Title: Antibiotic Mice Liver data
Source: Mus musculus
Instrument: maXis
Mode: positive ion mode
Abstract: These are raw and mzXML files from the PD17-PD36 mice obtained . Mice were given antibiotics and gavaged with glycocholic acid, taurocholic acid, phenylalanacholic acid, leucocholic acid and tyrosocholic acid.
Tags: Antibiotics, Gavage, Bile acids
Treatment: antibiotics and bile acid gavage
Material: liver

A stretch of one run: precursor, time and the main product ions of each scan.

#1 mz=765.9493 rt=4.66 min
[136.073/4.29|242.214/3.82|337.252/19.93|356.267/3.42|438.238/3.48|462.179/6.90|462.265/100.00|463.269/47.80|464.254/6.72|464.289/8.58|465.270/3.82|480.182/3.65|480.276/73.58|481.232/6.20|481.279/14.66|482.273/8.46|485.273/3.48|498.289/78.47|499.296/8.40|500.297/3.77|501.280/3.82|506.277/3.42|516.300/37.60|517.264/3.94|517.302/8.69|518.285/3.77]

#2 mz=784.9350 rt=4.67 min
[112.037/5.33|174.118/4.60|185.094/5.25|213.169/5.49|266.087/5.00|271.149/4.92|337.253/11.62|462.229/8.56|462.270/58.69|463.272/22.44|464.263/4.68|465.285/5.41|480.278/55.76|481.284/18.48|498.279/17.99|499.279/11.87|516.296/34.30|517.305/14.12|538.282/100.00|539.285/28.66|540.294/6.29|541.284/5.57]

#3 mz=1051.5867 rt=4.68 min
[204.084/4.43|462.264/57.23|463.272/11.99|464.271/5.09|480.280/38.43|481.280/9.41|482.286/7.23|498.289/55.47|499.304/15.77|500.282/6.24|516.298/90.48|517.302/36.38|518.293/10.64|533.324/58.30|534.328/20.95|535.324/7.48|538.284/24.48|539.282/9.57|540.275/5.38|1015.596/4.48|1031.424/5.22|1031.597/100.00|1032.510/6.37|1032.595/65.38|1033.598/23.69|1034.589/14.12|1035.612/5.22|1048.610/4.23]

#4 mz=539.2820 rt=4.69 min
[122.110/4.56|135.079/4.50|148.004/100.00|150.002/7.35|225.171/4.79|243.171/7.70|254.196/4.85|284.089/4.50|293.220/5.19|319.245/6.04|337.248/22.12|338.261/6.62|359.227/5.47|377.252/7.35|395.253/20.18|396.252/7.92|413.269/23.89|414.268/6.62|462.262/7.24|484.252/24.40|485.250/7.18|486.172/4.85|486.227/5.08|502.256/14.09|503.254/7.07|519.211/5.25|520.263/7.47|537.230/10.26]

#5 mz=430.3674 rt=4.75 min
[95.073/4.20|97.101/5.15|130.049/4.42|133.100/5.52|134.097/7.66|148.110/6.85|154.075/5.01|173.134/4.86|175.111/4.93|188.155/4.57|201.129/4.27|205.148/4.79|208.202/13.55|215.182/5.30|224.946/6.70|252.231/4.27|258.191/4.79|260.200/16.20|261.200/7.59|262.218/4.20|263.216/4.27|276.927/5.96|394.338/4.79|412.300/4.71|412.365/10.75|413.365/14.14|430.371/100.00]

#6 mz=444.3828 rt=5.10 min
[108.081/4.45|117.069/4.79|145.961/4.45|153.061/4.38|157.104/5.19|159.120/4.92|222.224/10.58|260.200/4.79|262.214/4.31|263.224/4.38|267.246/4.72|398.327/4.18|426.379/11.46|427.365/3.84|429.399/4.92|444.384/100.00]

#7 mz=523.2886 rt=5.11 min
[148.005/100.00|149.001/11.13|151.005/4.66|254.016/4.99|308.023/4.83|486.267/31.25|487.266/15.31|488.263/6.22|504.268/8.67|505.277/5.65]

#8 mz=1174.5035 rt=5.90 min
[152.069/8.98|184.068/5.93|211.148/6.43|220.030/10.71|343.153/7.75|385.283/6.26|444.362/6.01|524.273/6.09|526.297/13.76|527.294/14.33|530.206/6.51|586.288/10.71|604.302/100.00|605.297/26.03|606.299/9.06|634.307/29.25|635.328/9.56|636.303/8.57|652.329/20.75|670.349/10.54|688.347/14.83|692.254/6.84|832.399/7.91|850.400/17.30|976.435/8.07|1012.458/12.35|1172.433/7.99|1174.492/24.38]

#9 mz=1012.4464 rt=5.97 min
[104.053/8.47|120.080/25.24|129.101/6.06|147.072/6.35|152.070/28.83|184.077/6.88|220.035/7.65|226.122/8.53|227.104/6.82|385.275/22.94|386.268/7.82|526.291/23.77|586.299/12.71|604.302/100.00|605.302/29.17|606.294/9.65|634.316/21.59|635.314/7.47|652.316/24.65|653.347/11.88|688.343/11.94|814.371/14.00|833.380/8.23|850.404/10.12|970.459/7.18|976.427/7.41|994.437/9.53|1012.449/17.65]

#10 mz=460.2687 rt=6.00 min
[83.047/5.04|99.044/5.04|105.066/5.60|107.083/17.82|119.084/100.00|120.090/8.95|133.064/11.11|133.104/6.23|134.067/5.11|135.077/55.81|136.080/4.96|185.083/5.83|197.100/4.71|217.079/4.80|265.073/4.71|281.986/4.56|290.174/6.16]

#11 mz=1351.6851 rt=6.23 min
[104.104/4.08|184.069/4.04|304.086/4.43|361.268/6.41|494.320/12.36|495.335/4.12|516.299/3.28|581.311/5.30|604.300/8.73|605.316/3.74|628.314/7.86|646.338/9.66|647.329/3.89|652.261/4.31|652.316/11.14|664.256/7.06|664.346/97.22|665.349/28.69|666.361/8.28|670.336/11.18|686.324/19.46|688.345/100.00|689.346/31.59|690.353/10.15|691.352/6.14|936.306/3.78|1309.515/3.32|1351.682/4.54]

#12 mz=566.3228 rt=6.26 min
[86.076/4.14|86.101/10.39|104.107/28.56|110.021/3.85|119.082/2.79|124.996/6.30|129.066/6.83|131.085/4.04|159.114/3.12|161.135/3.56|184.028/3.66|184.073/100.00|185.077/7.70|208.000/8.66|226.157/2.74|228.979/3.08|258.107/5.44|262.161/2.84|385.254/9.23|418.234/3.22]

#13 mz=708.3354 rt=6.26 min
[81.073/5.04|94.041/4.46|140.070/6.12|150.054/13.44|152.035/4.63|152.069/6.18|166.047/100.00|167.053/12.65|168.058/9.67|170.085/4.75|178.050/7.89|184.059/12.36|186.078/5.04|196.015/4.86|196.060/67.63|197.066/5.32|214.071/88.38|215.074/10.58|227.177/4.58|232.078/43.70|233.076/6.75|250.092/4.98|361.272/31.64|487.229/5.78|505.232/17.50|506.236/5.44|624.281/5.78|625.287/4.81]

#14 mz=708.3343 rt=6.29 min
[91.053/5.43|98.064/4.24|120.083/5.19|132.052/3.62|147.115/4.38|150.055/3.81|152.067/4.34|154.047/3.57|166.048/91.99|167.052/4.14|168.064/7.53|170.080/7.24|178.049/4.48|184.060/6.15|186.070/4.19|196.058/41.77|197.064/6.67|203.184/7.29|214.071/100.00|215.069/10.86|232.077/17.48|287.239/5.91|326.061/3.81|361.271/23.39|362.281/7.20|363.271/3.62|505.235/5.58|625.291/4.38]

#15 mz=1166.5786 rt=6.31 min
[118.125/3.47|203.176/7.14|304.074/3.42|361.274/100.00|362.241/3.62|362.273/21.77|374.240/3.86|385.225/3.42|385.283/8.56|386.273/5.23|494.335/3.52|502.280/4.06|503.299/4.45|517.174/3.57|524.248/3.42|524.280/4.30|525.279/3.47|544.359/4.11|546.284/31.93|547.287/13.35|548.279/14.28|581.309/5.48|643.293/6.02|646.327/6.41|664.344/10.41|665.285/4.16|665.361/6.85|666.367/4.25]

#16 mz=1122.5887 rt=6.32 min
[97.064/1.29|107.089/1.17|132.062/1.24|136.073/1.34|137.111/1.24|181.101/1.12|198.030/1.29|203.180/1.90|216.059/1.88|217.061/1.27|269.223/1.34|330.277/1.73|361.045/1.29|361.273/100.00|362.275/29.59|363.276/5.70|385.272/5.49|386.281/2.35|484.285/2.77|485.301/1.13|502.296/74.37|503.178/1.12|503.300/17.58|504.299/4.39|505.302/2.23|506.308/1.33|526.276/1.67|526.301/2.72]

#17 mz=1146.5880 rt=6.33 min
[84.081/1.75|184.073/1.82|216.062/1.58|314.253/1.48|354.276/1.75|361.284/10.63|385.210/2.82|385.272/89.94|386.207/3.09|386.276/25.49|387.280/6.20|494.251/1.48|502.282/2.87|508.278/3.65|522.289/2.89|524.277/11.18|525.275/6.76|526.179/1.46|526.223/3.92|526.294/100.00|527.294/27.47|528.281/2.87|546.300/2.09|606.296/1.65|643.266/2.02|643.297/3.31|644.284/1.61|1123.501/1.58]

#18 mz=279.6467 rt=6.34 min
[86.099/39.75|98.982/14.03|102.094/7.80|104.108/43.26|110.974/7.06|112.989/10.03|118.920/9.28|125.001/71.68|131.003/20.42|136.930/23.02|149.010/9.01|162.948/12.82|166.060/12.62|180.959/16.43|181.027/25.17|184.073/100.00|185.074/8.64|189.044/7.98|190.967/17.92|192.956/8.64|198.962/8.45|201.041/8.36|210.965/15.78|216.977/36.96|228.977/11.88|240.101/42.16|241.106/14.76|257.100/7.98]

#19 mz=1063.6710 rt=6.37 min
[104.106/1.20|184.072/100.00|185.076/5.76|502.328/1.35|520.339/97.66|521.343/27.03|522.348/4.23|526.321/1.59|534.354/1.64|542.316/1.72|544.339/75.83|545.341/21.98|546.344/3.64|558.355/1.48|566.316/1.54|568.347/2.11|1063.674/41.80]

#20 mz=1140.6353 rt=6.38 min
[152.048/2.11|184.072/100.00|185.076/8.18|186.077/3.20|385.275/3.44|520.346/32.01|521.340/17.48|522.339/2.67|524.272/2.24|526.298/4.51|532.311/3.95|533.305/2.36|544.334/5.47|562.325/1.86|568.336/50.68|569.343/32.15|570.278/4.17|570.346/8.39|580.322/11.72|581.294/2.03|581.331/3.16|598.341/6.89|616.345/54.00|617.348/16.67|618.344/3.16|1135.668/2.32|1136.677/7.14|1137.687/6.70]

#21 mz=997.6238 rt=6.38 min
[82.063/3.80|86.092/5.30|93.046/2.87|120.082/5.79|143.115/3.31|184.074/100.00|185.077/8.08|189.088/2.61|217.135/3.18|235.151/3.05|287.225/3.53|300.169/3.00|361.274/4.11|478.285/6.23|482.324/4.46|484.294/3.31|494.327/7.42|500.279/3.89|502.288/12.90|504.298/4.28|508.277/3.23|520.335/50.10|521.344/21.37|544.272/3.14|545.336/3.49|550.298/2.61|568.340/9.94|569.346/3.67]

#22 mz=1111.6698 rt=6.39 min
[184.072/100.00|185.077/5.67|186.077/1.04|198.084/1.34|361.273/1.23|362.280/1.23|385.281/1.33|502.296/1.80|526.314/2.21|544.341/83.50|545.346/22.34|546.276/2.69|546.343/1.98|547.350/1.51|558.350/1.68|566.316/2.43|568.224/1.25|568.341/84.08|569.344/24.61|570.284/1.42|570.348/6.02|571.339/1.14|580.320/1.19|582.349/1.35|590.329/1.03|598.334/1.09|616.344/2.88|1111.677/25.54]

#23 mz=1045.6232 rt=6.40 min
[184.073/78.17|185.075/6.17|216.068/1.51|269.228/1.99|337.274/2.29|361.273/18.35|362.274/3.86|385.265/1.37|478.298/1.70|484.283/8.58|485.289/1.78|486.293/1.35|502.293/62.06|503.294/13.84|504.299/2.94|520.336/16.48|521.336/4.89|524.263/1.73|526.296/4.27|527.296/1.64|544.338/100.00|545.341/29.35|546.290/2.83|546.350/5.48|547.341/1.75|548.264/1.94|568.338/4.18|569.339/1.73]

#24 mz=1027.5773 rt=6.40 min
[155.009/2.01|173.020/1.93|184.073/6.74|198.051/3.27|216.063/4.98|287.239/2.54|311.232/2.39|330.285/3.85|361.275/22.23|362.281/5.24|385.274/29.20|386.271/6.53|481.231/2.23|482.323/2.29|484.280/12.41|485.284/2.17|502.293/65.72|503.296/20.06|504.300/3.19|508.280/14.45|509.282/7.32|520.337/2.69|524.271/3.42|525.278/2.40|526.292/100.00|527.298/24.95|528.290/4.93|529.300/1.91]

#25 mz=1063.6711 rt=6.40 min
[86.085/2.76|184.073/100.00|185.072/5.90|219.073/3.58|260.051/3.05|276.185/3.78|306.182/3.39|361.268/6.92|479.305/3.29|494.324/8.81|502.289/6.53|518.321/5.42|520.338/47.31|521.341/24.24|525.270/4.98|526.309/4.26|542.305/5.03|544.285/7.69|544.344/67.33|545.343/9.63|547.343/2.95|548.277/7.79|566.315/5.51|568.293/4.06|568.346/12.96|569.336/6.09|1061.640/3.05|1063.665/8.51]

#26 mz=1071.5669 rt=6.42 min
[159.089/9.28|184.074/82.28|185.072/10.06|245.228/9.20|361.283/19.09|362.273/9.11|385.279/12.63|386.284/12.63|484.280/12.63|502.289/70.75|503.304/13.76|508.286/15.73|520.343/11.26|524.268/40.84|526.286/100.00|527.290/24.41|542.310/11.18|544.288/8.25|544.338/71.04|545.344/10.58|546.275/6.96|546.350/7.82|548.284/11.00|568.337/69.73|569.268/15.05|569.341/12.72|570.004/7.48|570.300/8.34]

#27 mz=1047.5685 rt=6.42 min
[86.072/3.65|104.106/14.36|159.097/8.09|184.071/35.33|268.172/3.82|287.234/6.38|313.267/4.27|331.288/3.59|361.274/16.36|362.272/5.64|385.284/8.66|484.280/11.57|485.275/4.05|502.236/5.18|502.299/58.74|503.301/14.53|520.340/100.00|521.338/38.75|524.271/6.44|526.276/9.46|542.321/10.25|544.341/39.55|545.339/8.83|546.351/4.56|548.265/4.79|568.313/7.69|569.332/5.18|861.491/3.88]

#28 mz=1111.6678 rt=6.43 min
[104.107/17.37|184.073/34.59|185.070/4.29|339.260/2.86|385.281/4.14|441.247/3.60|483.238/3.06|494.323/5.18|520.344/18.53|521.337/4.87|528.278/2.90|531.252/3.71|542.324/24.95|543.323/10.21|544.342/40.23|545.343/11.41|546.280/3.67|566.323/3.25|568.206/2.94|568.339/100.00|569.273/7.20|569.341/28.08|570.272/2.94|570.301/3.25|570.358/4.68|590.318/12.07|1109.678/4.18|1111.671/13.57]

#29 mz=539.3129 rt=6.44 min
[86.098/4.66|95.089/1.62|104.107/100.00|105.112/3.66|125.002/1.91|146.982/8.48|161.132/1.30|184.072/39.50|216.975/1.34|240.091/2.98|241.101/2.37|258.105/3.00|273.004/1.49|319.191/1.45|337.200/2.04|337.274/14.72|338.241/1.49|456.185/1.57|473.193/4.52|483.246/95.07|484.247/12.96|500.193/1.39|502.244/3.21|502.323/8.99|503.170/2.56|503.327/3.11|520.342/2.84|526.338/4.31]

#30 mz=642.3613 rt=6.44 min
[97.067/5.63|104.108/10.90|121.099/11.08|135.118/12.72|152.067/8.54|184.071/5.18|188.091/28.52|206.099/5.27|220.035/11.90|265.248/5.91|307.020/7.63|339.288/100.00|340.291/25.44]

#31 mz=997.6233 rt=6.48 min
[104.108/16.54|115.048/1.77|116.066/1.64|130.073/2.05|169.064/1.72|184.075/10.63|186.073/1.64|217.094/1.59|219.148/1.92|263.097/1.69|272.125/1.97|339.122/1.64|375.183/1.59|454.292/2.15|520.344/6.58|521.343/2.82|526.324/2.66|542.322/2.56|543.326/1.72|544.174/1.61|544.214/2.10|544.258/5.12|544.337/100.00|545.265/1.72|545.339/38.75|546.353/5.48|547.366/1.84|568.344/1.61]

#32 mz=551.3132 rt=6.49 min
[104.106/100.00|105.110/9.23|161.025/6.98|184.070/13.48|186.064/6.69|240.026/8.29|240.084/7.26|274.001/6.32|338.277/10.84|363.286/34.69|364.291/14.33|365.285/7.35|473.212/7.45|479.201/5.84|497.207/5.47|502.253/9.80|502.324/17.91|503.180/7.54|523.209/8.29|526.264/6.79|526.328/12.63|527.342/8.29]

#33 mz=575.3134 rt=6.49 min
[98.985/3.13|104.107/18.19|106.052/3.47|116.070/4.06|137.130/2.39|147.118/2.25|149.067/2.04|155.009/7.14|157.019/2.49|173.021/4.72|184.075/14.53|225.026/2.63|239.240/7.71|261.034/3.00|313.273/100.00|314.279/23.21|315.279/2.20|317.064/2.89|335.082/3.82|359.154/1.94|383.183/2.36|385.285/2.92|386.181/2.20|386.262/2.10|387.298/2.76|401.298/2.17|423.229/2.02|554.329/1.96]

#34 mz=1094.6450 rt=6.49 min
[159.070/4.86|185.078/7.29|476.267/5.71|520.339/100.00|521.342/30.35|522.345/11.36|526.288/6.70|543.342/5.12|544.272/5.06|544.339/24.68|545.341/20.48|546.344/6.63|566.324/7.48|568.341/7.81|569.238/4.86|590.320/4.79|642.374/6.57|643.352/5.65]

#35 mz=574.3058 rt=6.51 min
[86.098/5.63|88.039/3.96|91.051/4.39|98.983/12.39|104.103/4.90|105.075/3.46|106.047/3.76|109.031/3.23|109.104/3.06|119.085/2.83|125.001/6.16|125.093/4.26|155.010/28.39|173.132/3.26|184.074/100.00|185.074/36.47|186.079/8.19|212.108/4.50|240.243/3.23|261.035/3.70|313.194/2.63|313.275/98.54|314.279/19.78|315.283/4.03|317.069/6.16|335.075/3.03|387.286/4.66|393.230/3.93]

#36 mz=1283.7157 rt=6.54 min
[104.111/3.80|106.064/3.14|119.090/5.12|184.071/3.96|232.083/3.19|480.311/3.36|520.329/5.39|558.320/8.97|591.309/3.80|595.295/3.30|606.338/10.73|607.356/5.06|624.354/14.81|642.209/4.24|642.361/100.00|643.359/42.43|644.370/14.20|664.337/3.91|665.365/3.69|1283.698/3.47]

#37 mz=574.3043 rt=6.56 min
[98.981/3.14|104.110/2.28|105.108/1.90|106.052/3.16|149.133/2.00|155.009/14.59|161.138/1.87|169.102/1.90|173.021/6.10|181.030/1.90|184.071/23.14|185.079/6.81|186.076/3.70|187.076/1.87|211.135/2.99|219.213/2.05|226.937/2.03|239.230/3.67|257.243/3.06|261.036/4.05|313.207/2.63|313.272/100.00|314.238/3.16|314.279/20.51|315.269/4.35|335.076/5.11|387.281/3.82|388.285/3.55]

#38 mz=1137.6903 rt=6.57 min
[86.098/1.42|104.109/1.62|136.075/1.48|152.075/1.36|155.086/1.36|184.071/35.77|185.080/3.47|186.010/1.24|186.078/1.40|296.136/1.12|454.289/1.42|456.314/1.66|459.223/1.14|478.320/2.19|496.245/2.41|496.338/100.00|497.340/33.54|498.340/4.06|518.327/3.26|518.393/1.22|520.343/2.43|568.330/3.18|624.342/1.28|642.359/1.22|643.356/1.32|686.345/1.18|1133.825/1.87]

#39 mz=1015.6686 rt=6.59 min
[104.110/8.89|159.090/4.01|172.067/4.53|184.075/100.00|185.076/5.11|198.087/3.31|296.200/4.35|313.276/4.24|386.225/4.82|454.259/3.95|454.300/9.47|455.285/6.68|459.240/6.56|496.344/42.58|497.342/16.15|505.353/3.60|518.321/26.66|519.340/13.29|520.348/48.73|521.342/21.37|542.328/4.41|544.346/5.81|546.365/8.83|554.333/3.49|568.337/6.21|569.314/3.83|1013.715/3.66|1015.673/14.81]

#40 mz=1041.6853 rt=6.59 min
[104.103/1.85|184.019/2.44|184.071/100.00|185.076/4.38|313.273/1.31|454.294/1.28|478.333/2.12|496.254/1.45|496.338/73.29|497.343/14.55|498.349/5.77|510.355/1.18|520.331/1.13|544.335/5.86|545.332/1.59|546.353/60.01|547.356/18.18|548.366/3.05|560.371/1.18|568.338/1.19|679.411/1.60|729.415/1.24|1039.649/1.93|1041.691/21.15]

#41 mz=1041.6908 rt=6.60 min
[104.100/3.08|133.090/2.98|184.072/100.00|185.076/5.37|242.166/3.18|313.240/3.38|363.286/7.65|454.274/3.43|496.229/3.48|496.336/46.97|497.338/15.66|499.472/3.43|511.371/4.32|518.338/5.81|533.200/3.23|544.330/9.59|546.254/2.98|546.362/54.93|547.364/15.11|548.383/4.32|566.322/4.87|568.339/3.58|569.349/4.52|570.364/5.96|571.370/3.98|592.331/5.57|1039.651/3.53|1041.702/19.08]

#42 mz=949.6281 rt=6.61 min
[104.106/6.68|110.072/5.95|120.089/5.62|159.093/9.58|173.129/4.89|184.008/4.43|184.073/100.00|216.100/4.69|229.132/4.43|245.132/5.15|272.092/5.69|313.276/8.06|314.275/5.49|337.266/4.36|345.177/4.76|412.179/4.69|413.212/4.03|436.279/3.96|454.249/5.15|454.304/11.04|474.253/4.30|480.266/4.30|496.168/3.96|496.343/57.76|497.344/16.26|498.326/5.62|546.359/6.21|798.833/4.10]

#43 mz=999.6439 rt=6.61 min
[104.106/13.95|113.979/6.82|184.075/100.00|186.079/7.14|245.134/7.53|247.149/5.08|287.149/5.47|313.279/6.66|314.270/5.71|439.247/5.39|454.290/8.48|480.314/6.19|496.337/16.10|497.341/6.98|501.203/5.47|504.295/7.14|508.340/6.66|518.325/9.36|520.318/7.69|521.344/7.93|544.336/10.71|545.340/13.24|546.274/6.58|546.359/65.72|547.367/15.15|570.357/9.52|583.239/5.08|804.395/5.31]

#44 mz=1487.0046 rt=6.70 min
[478.361/3.03|496.344/19.23|497.342/8.34|975.712/2.85|991.492/3.20|991.672/100.00|992.670/60.21|993.679/21.90|994.695/5.84|1487.002/21.90]

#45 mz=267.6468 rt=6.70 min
[86.095/6.92|104.107/42.72|105.110/6.59|112.990/13.43|125.001/10.41|131.000/13.50|135.924/7.48|136.929/9.03|139.033/6.18|149.007/6.84|154.939/4.88|158.043/5.53|162.947/9.44|163.020/6.75|167.019/6.35|172.951/10.09|184.073/100.00|185.082/7.32|190.960/23.84|192.957/6.10|198.932/5.62|198.963/19.20|199.972/5.04|216.979/36.28|224.106/7.16|228.980/9.77|241.104/5.45|255.128/5.94]

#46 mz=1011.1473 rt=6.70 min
[104.104/9.64|105.110/4.34|184.071/9.57|333.124/4.20|434.248/4.75|478.294/4.13|496.340/100.00|497.336/22.24|498.341/13.09|518.322/79.39|519.194/4.41|519.247/4.13|519.322/6.82|520.336/11.09|521.336/5.44|522.359/6.40|546.344/4.41|991.680/5.85|1011.157/9.30]

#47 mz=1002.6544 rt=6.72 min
[184.073/11.19|480.310/6.71|481.315/1.48|496.340/10.40|497.342/2.29|504.342/1.02|518.318/2.28|519.336/1.53|520.337/3.54|521.336/1.08|522.355/100.00|523.358/28.69|524.357/5.77]

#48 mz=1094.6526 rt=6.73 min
[104.105/6.43|107.115/5.02|184.070/40.60|185.067/7.68|258.114/4.54|459.243/6.90|480.305/11.52|496.184/5.09|496.337/100.00|496.417/5.72|497.341/35.11|499.342/8.15|518.318/4.94|522.352/22.41|523.366/13.48|530.260/4.47|544.340/10.27|546.266/8.07|546.346/14.42|547.370/12.93|568.346/8.78|569.340/5.25|570.351/6.19|1091.713/5.72]

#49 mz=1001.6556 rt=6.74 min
[184.073/59.57|185.076/3.68|480.310/2.06|504.343/2.57|518.319/1.09|520.339/1.17|522.354/100.00|523.357/27.83|524.361/4.30]

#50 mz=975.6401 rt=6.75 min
[104.107/9.29|184.072/14.55|339.293/2.55|478.331/1.97|480.321/1.35|481.307/1.17|496.337/100.00|497.342/27.05|498.347/5.76|502.282/1.39|522.363/1.20|523.344/1.41|948.542/1.06]

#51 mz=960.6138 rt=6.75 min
[142.025/1.12|155.014/1.13|157.097/1.10|184.074/7.20|198.046/1.21|216.062/2.13|308.293/2.72|339.290/28.69|340.295/11.60|341.296/1.88|419.264/2.54|462.299/16.53|463.307/6.55|464.308/1.26|480.232/1.77|480.309/100.00|481.241/1.37|481.314/24.32|482.313/5.72|483.317/1.07|522.364/3.54|523.353/1.10]
